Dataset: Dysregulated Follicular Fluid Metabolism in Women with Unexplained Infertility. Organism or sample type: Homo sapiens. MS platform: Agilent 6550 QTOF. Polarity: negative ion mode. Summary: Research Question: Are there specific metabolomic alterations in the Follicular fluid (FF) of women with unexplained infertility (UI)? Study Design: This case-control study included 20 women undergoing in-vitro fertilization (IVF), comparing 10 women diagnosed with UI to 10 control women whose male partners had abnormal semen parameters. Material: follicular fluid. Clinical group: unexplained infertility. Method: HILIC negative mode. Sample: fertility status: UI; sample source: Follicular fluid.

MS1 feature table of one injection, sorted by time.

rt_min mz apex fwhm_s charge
15.14 246.9398 3.0e2 6 -
15.15 136.8656 5.6e2 16 -
15.15 190.9955 4.3e2 11 -
15.15 182.9877 2.8e2 10 -
15.17 255.2329 9.1e2 18 -
15.17 264.9913 4.9e2 40 -
15.17 204.9903 3.9e2 8 -
15.19 316.8971 4.8e2 6 -
15.19 286.9946 3.4e2 8 -
15.22 380.9059 8.0e2 41 -
15.22 100.9269 3.9e2 10 -
15.24 272.9365 8.2e2 47 -
15.24 132.8992 5.3e2 7 -
15.24 136.9372 3.8e2 6 -
15.24 127.0034 3.6e2 8 -
15.25 255.2311 6.6e2 7 -
15.25 128.0095 4.3e2 16 -
15.25 163.0009 4.0e2 7 -
15.25 146.0243 3.1e2 11 -
15.27 318.9817 4.9e2 11 -
15.27 509.2763 3.9e2 8 -
15.29 314.9017 1.1e3 4 -
15.29 168.9622 6.3e2 24 -
15.30 220.9866 7.1e2 22 -
15.30 123.0081 5.2e2 9 -
15.30 137.8917 4.0e2 14 -
15.30 124.0162 3.5e2 17 -
15.32 133.0161 3.8e2 6 -
15.34 277.9317 5.3e2 56 -
15.34 233.0054 4.6e2 12 -
15.34 248.0454 3.1e2 10 -
15.37 236.9789 7.6e2 39 -
15.37 145.0144 3.8e2 9 -
15.37 158.9879 3.4e2 13 -
15.39 166.0170 7.3e2 21 -
15.39 511.2924 6.8e2 34 -
15.39 232.9839 6.2e2 26 -
15.39 236.9811 5.4e2 32 -
15.39 142.9736 4.7e2 28 -
15.39 339.8943 3.7e2 8 -
15.39 226.9961 3.5e2 10 -
15.41 219.8449 6.0e2 18 -
15.41 252.9421 5.6e2 16 -
15.42 275.9346 6.9e2 50 -
15.42 262.9947 5.1e2 4 -
15.44 255.2335 7.3e2 18 -
15.44 313.9044 7.1e2 10 -
15.44 246.9433 4.7e2 11 -
15.44 250.9916 4.4e2 9 -
15.47 216.9920 4.8e2 13 -
15.47 509.2761 4.5e2 13 -
15.47 312.9903 3.8e2 8 -
15.47 379.9098 3.6e2 11 -
15.47 373.0834 3.5e2 11 -
15.47 157.9416 3.5e2 13 -
15.47 211.9299 3.4e2 11 -
15.49 352.0567 4.4e2 43 -
15.49 343.9913 4.0e2 10 -
15.51 203.0006 9.7e2 72 -
15.51 132.8994 6.7e2 8 -
15.51 249.9718 4.5e2 12 -
15.51 272.8944 4.2e2 11 -
15.51 158.9467 4.0e2 16 -
15.51 274.0518 4.0e2 13 -
15.52 212.9694 6.5e2 19 -
15.52 315.9036 4.6e2 35 -
15.56 356.9945 6.2e2 16 -
15.56 298.9958 5.5e2 8 -
15.56 153.8679 4.9e2 25 -
15.56 332.9921 4.0e2 10 -
15.56 147.0305 4.0e2 11 -
15.56 146.0242 3.7e2 14 -
15.58 170.9873 9.0e2 29 -
15.58 219.8429 4.5e2 14 -
15.58 316.8991 3.7e2 11 -
15.60 248.0443 5.3e2 6 -
15.60 128.0102 5.0e2 80 -
15.60 293.1774 4.0e2 20 -
15.60 334.9997 3.1e2 10 -
15.61 344.9966 4.1e2 11 -
15.61 215.0562 3.1e2 9 -
15.63 312.1713 7.1e2 50 -
15.63 432.0141 5.7e2 84 -
15.63 264.9928 4.5e2 19 -
15.63 230.9872 3.5e2 8 -
15.65 113.0237 6.4e2 18 -
15.65 324.9916 4.9e2 14 -
15.65 281.0000 4.1e2 11 -
15.65 124.0095 4.1e2 14 -
15.65 190.9986 4.1e2 16 -
15.66 182.9893 4.5e2 9 -
15.66 137.8916 4.4e2 47 -
15.66 210.9992 4.3e2 6 -
15.66 152.0029 4.1e2 11 -
15.66 253.0179 3.3e2 6 -
15.68 222.9936 3.0e2 8 -
15.70 369.1731 6.8e2 34 -
15.70 132.9942 5.5e2 22 -
15.70 112.9856 4.1e2 17 -
15.70 228.9908 3.9e2 8 -
15.70 309.0011 3.3e2 11 -
15.70 224.9937 3.1e2 18 -
15.70 372.8641 3.0e2 20 -
15.71 204.9902 4.5e2 16 -
15.71 145.0147 4.5e2 39 -
15.71 238.9197 4.5e2 12 -
15.71 364.8920 4.0e2 7 -
15.76 264.9894 5.7e2 11 -
15.76 252.9893 5.6e2 12 -
15.76 262.9154 4.2e2 13 -
15.76 305.0068 3.7e2 12 -
15.76 379.9076 3.6e2 21 -
15.80 268.9877 7.2e2 11 -
15.80 366.8861 5.2e2 15 -
15.80 200.9980 4.6e2 15 -
15.80 291.0158 4.6e2 10 -
15.80 164.9965 3.8e2 9 -
15.80 312.9902 3.5e2 14 -
15.80 308.9819 3.2e2 13 -
15.81 401.0023 7.2e2 36 -
15.81 258.9984 3.7e2 11 -
15.81 439.8782 2.9e2 13 -
15.83 345.0877 8.3e2 22 -
15.83 158.9505 6.2e2 13 -
15.83 296.8899 6.1e2 42 -
15.83 137.0255 5.5e2 47 -
15.83 261.9184 5.1e2 12 -
15.83 230.9852 4.3e2 4 -
15.83 327.0134 4.2e2 18 -
15.85 250.9909 6.5e2 8 -
15.85 286.9952 6.0e2 5 -
15.85 132.8999 5.3e2 13 -
15.85 383.0063 3.8e2 15 -
15.86 133.0143 5.8e2 28 -
15.86 369.0077 4.0e2 15 -
15.86 166.9945 3.6e2 10 -
15.88 268.9853 8.0e2 52 -
15.88 236.9952 5.5e2 13 -
15.88 440.8727 5.2e2 78 -
15.88 212.9697 5.2e2 9 -
15.88 294.9900 5.0e2 6 -
15.88 282.9797 4.9e2 10 -
15.88 280.9996 4.9e2 4 -
15.88 333.0006 4.8e2 10 -
15.88 140.9769 4.3e2 32 -
15.88 514.2827 3.6e2 24 -
15.91 255.2323 8.2e2 104 -
15.91 188.9659 8.0e2 15 -
15.91 289.9083 6.4e2 17 -
15.91 245.0031 5.7e2 24 -
15.91 199.9509 5.5e2 13 -
15.91 118.0274 4.8e2 12 -
15.91 269.8993 4.4e2 13 -
15.91 338.9941 3.6e2 10 -
15.91 308.1002 3.4e2 14 -
15.97 170.9881 8.5e2 44 -
15.97 128.0348 6.2e2 56 -
15.97 178.9931 4.9e2 19 -
15.97 398.8604 4.4e2 51 -
15.97 254.9830 4.2e2 10 -
16.00 238.9159 4.6e2 12 -
16.00 309.1730 4.4e2 23 -
16.00 360.9896 3.8e2 8 -
16.02 169.0126 6.7e2 35 -
16.02 110.9865 6.5e2 5 -
16.02 230.9904 5.5e2 7 -
16.02 140.9792 5.0e2 8 -
16.02 397.2061 4.8e2 41 -
16.02 152.9960 4.8e2 12 -
16.02 352.9999 4.2e2 18 -
16.02 261.9157 4.1e2 9 -
16.04 283.2640 7.3e2 123 -
16.04 339.1997 7.1e2 76 -
16.04 314.9902 5.7e2 13 -
16.04 332.9946 5.3e2 8 -
16.04 262.9925 5.2e2 10 -
16.04 347.0019 3.6e2 16 -
16.04 371.8699 2.5e2 29 -
16.05 380.9075 7.1e2 48 -
16.05 212.0028 3.7e2 14 -
16.05 395.8703 3.5e2 19 -
16.05 211.9768 3.4e2 16 -
16.07 133.0154 6.5e2 23 -
16.07 132.9922 6.2e2 18 -
16.07 250.0411 5.6e2 26 -
16.07 190.0149 5.0e2 14 -
16.07 460.9710 4.7e2 16 -
16.07 128.9970 3.8e2 37 -
16.09 318.8888 8.0e2 54 -
16.09 182.9881 6.4e2 59 -
16.09 195.9053 4.8e2 15 -
16.09 271.9425 2.7e2 13 -
16.09 439.8740 2.6e2 11 -
16.11 316.9017 6.0e2 24 -
16.11 252.9867 5.2e2 11 -
16.11 358.9890 4.9e2 27 -
16.11 153.8662 4.2e2 12 -
16.11 215.0564 3.5e2 13 -
16.11 174.0418 3.4e2 14 -
16.16 210.9736 8.7e2 32 -
